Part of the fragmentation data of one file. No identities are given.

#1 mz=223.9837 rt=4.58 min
above 50% of base peak	134.0056
below 15%	61.9868,125.8989,141.0006,154.0299,218.8523

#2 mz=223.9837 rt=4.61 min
above 50% of base peak	134.0056
15-50%	57.9743
below 15%	66.7571,68.7427,70.4340,78.3663,132.5675,167.0603

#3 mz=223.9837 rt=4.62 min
above 50% of base peak	134.0056
below 15%	57.9745,60.0705,111.8482,123.9012,167.0601

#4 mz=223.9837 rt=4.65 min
above 50% of base peak	134.0055
below 15%	57.9744,81.9011,123.9005,167.0604

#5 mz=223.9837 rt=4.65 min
above 50% of base peak	134.0055
below 15%	110.1413,123.9000,125.8982,141.0007,202.0838,218.8585

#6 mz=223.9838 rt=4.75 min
above 50% of base peak	134.0055
below 15%	50.0515,123.9006,125.8981,141.0006,218.8533

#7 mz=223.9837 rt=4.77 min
above 50% of base peak	134.0056
15-50%	57.9743
below 15%	123.9007,125.8988,140.9998,167.0608

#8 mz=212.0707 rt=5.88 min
above 50% of base peak	212.0708
15-50%	93.0331
below 15%	53.0167,53.0196,92.0491

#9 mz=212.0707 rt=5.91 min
above 50% of base peak	212.0709
15-50%	93.0331
below 15%	53.0166,92.0490

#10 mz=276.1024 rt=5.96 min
above 50% of base peak	143.0488
15-50%	276.1023
below 15%	143.0760,258.0919

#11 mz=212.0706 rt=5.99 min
above 50% of base peak	212.0708
15-50%	93.0331
below 15%	53.0168,53.0193,64.9689,92.0492,148.1115

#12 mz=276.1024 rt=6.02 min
above 50% of base peak	276.1023
15-50%	143.0489
below 15%	69.0240,69.0282,258.0916

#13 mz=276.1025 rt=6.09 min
above 50% of base peak	143.0488
15-50%	276.1024
below 15%	181.8953,258.0922

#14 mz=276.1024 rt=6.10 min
above 50% of base peak	143.0488
below 15%	115.0538

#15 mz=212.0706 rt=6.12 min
above 50% of base peak	212.0709
15-50%	93.0332
below 15%	53.0167,53.0193,64.9687,92.0492,148.1108

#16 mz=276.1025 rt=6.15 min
above 50% of base peak	143.0489
below 15%	61.9869,80.8734,115.0537,144.0711

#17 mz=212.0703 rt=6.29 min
above 50% of base peak	92.0491,93.0331
below 15%	63.9610,64.9689,69.0182,175.9073,212.0700

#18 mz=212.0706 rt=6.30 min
above 50% of base peak	212.0709
below 15%	53.0168,53.0192,64.9687,92.0494,93.0331,126.9030,132.8271,137.1078,148.1115,156.0237,199.1607

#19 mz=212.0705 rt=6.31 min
above 50% of base peak	92.0491,93.0332
below 15%	63.9611,64.9689,141.0001,175.9055,212.0699

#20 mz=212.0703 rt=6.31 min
above 50% of base peak	212.0708
below 15%	64.9687,74.9591,92.0492,93.0330,112.1306

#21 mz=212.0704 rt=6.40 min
above 50% of base peak	212.0709
15-50%	93.0333
below 15%	53.0168,64.9688,92.0490,168.9880

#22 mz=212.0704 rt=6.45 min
above 50% of base peak	92.0492,93.0332
below 15%	63.9612,64.9689,70.0049,90.0691,91.0172,108.0386,118.8984,141.0003,212.0713

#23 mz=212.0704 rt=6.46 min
above 50% of base peak	93.0331,212.0710
15-50%	92.0490
below 15%	64.9688,146.0968

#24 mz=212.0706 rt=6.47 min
above 50% of base peak	92.0491,93.0331
below 15%	63.9612,64.9689,81.8868,89.9231,102.0809,118.8986,141.0009,209.0602,212.0713

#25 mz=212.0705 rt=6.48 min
above 50% of base peak	212.0709
15-50%	93.0330
below 15%	64.9688,92.0489,118.8979,148.1102

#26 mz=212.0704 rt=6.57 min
above 50% of base peak	212.0710
below 15%	53.0167,92.0489,93.0331,142.8666,148.1122,166.8759

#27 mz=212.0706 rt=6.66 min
above 50% of base peak	212.0710
15-50%	93.0332
below 15%	64.9690,92.0490,107.9367,118.8983,166.8744,168.9875

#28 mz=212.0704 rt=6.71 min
above 50% of base peak	92.0491,93.0331
15-50%	212.0708
below 15%	64.9689,101.9630,115.9197,118.8981,118.9227,129.8657,141.0004,175.9064,176.0351,184.2326

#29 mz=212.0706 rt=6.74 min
above 50% of base peak	93.0331,212.0710
15-50%	92.0491
below 15%	56.9938,62.0913,64.9688,72.0756,85.0854,115.9198,117.9171,118.8982,166.8759,175.9067

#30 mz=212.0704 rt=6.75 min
above 50% of base peak	212.0709
below 15%	92.0491,93.0331,115.9192,118.8982,129.8656,134.8933,135.0284,137.9527,166.8755

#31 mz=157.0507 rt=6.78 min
above 50% of base peak	114.9325,116.9270
15-50%	115.9188,140.9288,141.9270
below 15%	61.9870,86.9073,91.0285,97.0644,100.9321,102.9870,106.0397,118.0398,123.8998,126.9287,130.9822,132.0553

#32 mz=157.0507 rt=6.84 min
above 50% of base peak	114.9326,116.9271
15-50%	132.0556,141.9270
below 15%	61.9870,65.0131,80.8845,90.0085,91.0285,97.0643,100.9320,102.9870,106.0398,115.9193,116.8937,118.0398,119.0472,123.9008,126.9286,130.9819,133.0503,140.9288

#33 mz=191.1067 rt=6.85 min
above 50% of base peak	102.9473,121.0505,191.1067
15-50%	116.9272
below 15%	58.9577,61.0635,87.9240,106.0396,107.0233,125.0346,131.0346,146.9373,149.0454,163.0616

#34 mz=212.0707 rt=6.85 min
above 50% of base peak	92.0491,93.0330
below 15%	63.9607,64.9688,73.9598,111.0437,118.8977,134.8930,140.9999,156.0111,175.9069,184.1496,212.0708

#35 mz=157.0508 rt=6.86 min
above 50% of base peak	114.9326,116.9271
15-50%	132.0553,141.9272
below 15%	61.9870,65.0131,67.0284,90.0082,90.0329,91.0285,100.9320,102.9867,106.0392,115.9191,117.0441,118.0393,119.0471,123.9006,126.9288,130.9822,133.0494,140.9289

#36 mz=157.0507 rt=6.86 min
above 50% of base peak	114.9326,116.9271
15-50%	65.0131
below 15%	57.0332,64.0181,66.0083,67.0285,90.0078,91.0286,97.9297,99.9241,104.0237,106.0392,115.9193,118.0395,119.0473,123.9000,126.9283,132.0558,133.0507,140.9285,141.9270

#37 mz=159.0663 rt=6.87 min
above 50% of base peak	114.9327,116.9271,132.0553,159.0664
15-50%	65.0130,106.0398,115.9193,118.0395,126.9284,140.9292,141.9273
below 15%	81.0441,91.0284,97.0640,100.9319,113.9242,119.0478,123.9003,130.9826,133.0505

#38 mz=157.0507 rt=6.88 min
above 50% of base peak	116.9272
15-50%	114.9327,115.9194,132.0552,141.9271
below 15%	57.9204,65.0131,90.0338,91.0286,97.0644,100.9318,106.0394,115.0750,118.0393,119.0473,123.9007,126.9284,130.9819,133.0504,140.9289

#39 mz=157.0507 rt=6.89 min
above 50% of base peak	114.9327,116.9272
15-50%	115.9196,132.0552,141.9270
below 15%	61.9870,65.0130,90.0076,91.0284,97.0643,100.9320,106.0392,111.8476,115.0753,118.0395,119.0473,123.9004,126.9284,130.9816,140.9290

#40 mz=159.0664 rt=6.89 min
above 50% of base peak	114.9326,116.9270
15-50%	115.9194
below 15%	57.0332,65.0132,67.0285,90.0082,91.0285,97.0644,99.9240,100.9321,102.9868,106.0393,118.0391,119.0471,123.9005,126.9282,132.0551,140.9291,141.9272

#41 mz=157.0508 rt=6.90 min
above 50% of base peak	114.9326,116.9271,132.0553
15-50%	106.0394,115.9193,118.0397,119.0472,123.9005,140.9287,141.9271
below 15%	61.9868,65.0131,66.0083,91.0285,97.0644,100.9321,115.0745,126.9284,130.9821,132.0187,133.0506,144.0421

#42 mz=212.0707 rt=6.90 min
above 50% of base peak	212.0711
below 15%	92.0491,93.0331,115.9193,118.8979,148.0815,166.8759,185.0829

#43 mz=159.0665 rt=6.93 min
above 50% of base peak	114.9327,116.9270,132.0552
15-50%	65.0131,91.0285,106.0398,115.9191,118.0397,119.0474,123.9005,126.9283,141.9272,159.0663
below 15%	90.0081,97.0643,100.9320,105.0444,117.0447,133.0502,140.9294

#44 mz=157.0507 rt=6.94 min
above 50% of base peak	116.9272,132.0553
15-50%	65.0131,106.0394,114.9328,115.9193,118.0398,123.9007,141.9273
below 15%	77.0128,90.0082,91.0286,97.0645,100.9322,105.0444,119.0475,126.9284,132.0181,133.0400,133.0506,140.9292,144.0431

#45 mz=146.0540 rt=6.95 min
above 50% of base peak	116.9194
15-50%	61.9871,99.9242,101.9321,105.0442,119.0429
below 15%	81.0443,89.0232,106.0399,115.9190,117.9167,119.0243,119.0340,120.0554

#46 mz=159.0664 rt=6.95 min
above 50% of base peak	114.9326,116.9271
15-50%	65.0132,91.0287,115.9192,118.0399,119.0473,123.9007,132.0551
below 15%	64.0181,65.9971,67.0291,90.0084,90.0337,99.9242,100.9326,105.0444,106.0392,126.9289,133.0508,141.9275,159.0668

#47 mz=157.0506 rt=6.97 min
above 50% of base peak	132.0553
15-50%	65.0131,91.0282,106.0394,114.9324,115.9192,116.9271,118.0398,119.0474,123.9013
below 15%	53.0708,66.0085,90.0082,90.0334,100.9322,105.0442,125.8442,126.9285,132.0182,133.0501,140.9290,141.9271

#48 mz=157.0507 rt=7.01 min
above 50% of base peak	132.0553
15-50%	65.0131,90.0083,91.0287,106.0396,114.9327,115.9193,116.9267,118.0396,119.0474,123.9006
below 15%	64.0179,65.9972,66.0082,90.0333,100.9320,105.0443,116.0238,133.0501,141.9283,144.0426

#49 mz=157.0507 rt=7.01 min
above 50% of base peak	65.0132,90.0084,116.9271,119.0476,132.0556
15-50%	91.0286,106.0398,114.9329,115.9193,118.0395,123.9006
below 15%	50.0024,65.9971,66.0086,67.0288,77.0131,90.0335,104.0236,105.0440

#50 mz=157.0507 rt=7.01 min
above 50% of base peak	132.0553
15-50%	65.0130,91.0287,106.0394,116.9269,118.0397,123.9004,133.0505
below 15%	66.0083,67.0286,77.0128,90.0082,92.0238,105.0442,114.9324,115.9191,117.0443,119.0474,141.9272,144.0427

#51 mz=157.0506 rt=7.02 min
above 50% of base peak	132.0553
15-50%	65.0132,90.0081,91.0285,106.0396,115.9191,116.9269,118.0398,119.0473,123.9003
below 15%	64.0182,90.0332,97.0639,104.0239,105.0441,111.0869,114.9322,144.0427

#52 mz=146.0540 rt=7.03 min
above 50% of base peak	116.9194
15-50%	101.9320,105.0438,119.0428
below 15%	65.9973,81.0440,89.0234,104.9334,118.0387,119.0344,124.1178,146.0546

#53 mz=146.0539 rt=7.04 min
above 50% of base peak	105.0445,116.9195
15-50%	65.0130,99.9248,115.9198,119.0435

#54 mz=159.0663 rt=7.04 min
above 50% of base peak	132.0553,159.0663
15-50%	65.0132,90.0082,91.0287,106.0393,118.0399,119.0476,123.9008,133.0506
below 15%	65.9969,67.0287,81.0442,90.0333,105.0443,114.9322,115.9191,116.9269,117.0443,128.9000,132.0179,144.0422

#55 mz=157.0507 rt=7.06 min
above 50% of base peak	132.0553
15-50%	90.0083,106.0394,118.0395,123.9007
below 15%	65.0132,85.0407,91.0285,105.0444,107.9046,115.9191,116.9272,119.0475,133.0504

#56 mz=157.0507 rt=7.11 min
above 50% of base peak	65.0132,90.0079,91.0285,119.0474,132.0551
15-50%	64.0179,66.0081,90.0334,105.0444,106.0393,118.0392,123.9006
below 15%	50.0024,58.9195,67.0287,115.9186

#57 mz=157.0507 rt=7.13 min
above 50% of base peak	132.0553
15-50%	65.0131,91.0287,106.0395,118.0397,119.0473
below 15%	66.0084,81.0440,90.0083,92.0240,94.0394,105.0442,115.9187,123.9008,132.0191,133.0402,133.0506,144.0432

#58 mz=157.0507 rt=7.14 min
above 50% of base peak	132.0554
15-50%	65.0130,90.0083,91.0284,106.0394,118.0395,119.0475
below 15%	67.0286,81.0441,90.0327,104.0236,105.0443,115.9193,123.9006,131.0349,132.0189,133.0501,144.0431

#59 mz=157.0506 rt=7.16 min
above 50% of base peak	132.0552
15-50%	65.0131,90.0083,91.0285,106.0395,118.0398,119.0473
below 15%	66.0085,67.0285,70.0196,90.0333,94.0390,105.0441,131.0353,133.0508,144.0424

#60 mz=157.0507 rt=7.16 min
above 50% of base peak	65.0131,90.0084,91.0286,119.0473,132.0551
15-50%	106.0397,118.0393
below 15%	81.0440,94.0395,104.0243,105.0447,106.0816,123.9007,137.8447

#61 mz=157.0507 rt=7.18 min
above 50% of base peak	132.0552
15-50%	65.0131,90.0083,91.0287,106.0393,118.0394,119.0474
below 15%	89.0131,105.0443,115.9192,116.0239,122.9738,133.0503,144.0423

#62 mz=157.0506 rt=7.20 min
above 50% of base peak	132.0553
15-50%	65.0131,90.0082,91.0285,106.0392,118.0396,119.0475,133.0502
below 15%	64.0177,66.0085,81.0441,90.0327,105.0441,123.8998,144.0426

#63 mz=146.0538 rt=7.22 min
above 50% of base peak	116.9195
15-50%	101.9322,105.0440,119.0428,146.0552
below 15%	75.9837,81.0446,92.0243,115.9193,119.0237,120.0181
